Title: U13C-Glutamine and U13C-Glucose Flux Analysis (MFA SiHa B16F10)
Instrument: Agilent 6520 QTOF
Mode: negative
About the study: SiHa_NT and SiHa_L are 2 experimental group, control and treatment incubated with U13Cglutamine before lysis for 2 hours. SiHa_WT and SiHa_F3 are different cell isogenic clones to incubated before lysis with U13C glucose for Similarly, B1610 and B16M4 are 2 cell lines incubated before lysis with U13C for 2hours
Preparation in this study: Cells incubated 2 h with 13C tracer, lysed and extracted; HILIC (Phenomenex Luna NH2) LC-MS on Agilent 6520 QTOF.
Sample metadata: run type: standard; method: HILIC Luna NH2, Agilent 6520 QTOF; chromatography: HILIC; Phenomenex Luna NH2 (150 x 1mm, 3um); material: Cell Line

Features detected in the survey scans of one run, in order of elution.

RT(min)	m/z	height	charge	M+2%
0.18	334.141	8.6e2	-	-
0.25	414.873	7.4e2	-	-
0.28	134.972	8.1e2	-	-
0.28	261.060	8.1e2	-	-
0.28	334.146	7.7e2	-	-
0.30	249.030	1.5e3	-	-
0.32	205.158	8.1e2	-	-
0.33	418.075	9.6e2	-	-
0.33	174.061	7.5e2	-	-
0.35	356.994	1.2e3	-	-
0.38	389.310	9.4e2	-	-
0.40	334.141	8.8e2	-	-
0.47	334.146	9.2e2	-	-
0.48	354.859	8.6e2	-	-
0.50	233.923	1.3e3	-	-
0.50	329.089	7.6e2	-	-
0.50	150.936	7.3e2	-	-
0.52	325.027	1.2e3	-	-
0.52	389.306	1.2e3	-	-
0.52	234.924	8.9e2	-	-
0.52	291.097	7.8e2	-	-
0.55	291.102	8.0e2	-	-
0.57	465.162	1.5e3	-	-
0.57	186.971	1.1e3	-	-
0.60	194.937	1.7e3	-	-
0.67	253.018	1.4e3	-	-
0.67	317.027	8.7e2	-	-
0.67	326.533	7.8e2	-	-
0.67	252.016	7.5e2	-	-
0.68	212.077	1.0e3	-	-
0.70	395.865	8.7e2	-	-
0.72	325.030	1.4e3	-	-
0.72	407.157	8.2e2	-	-
0.72	286.101	8.1e2	-	-
0.75	134.973	9.8e2	-	-
0.77	266.149	1.2e3	-	-
0.77	318.150	9.2e2	-	-
0.77	199.170	7.8e2	-	-
0.82	235.181	1.5e3	-	-
0.83	211.075	1.8e3	-	-
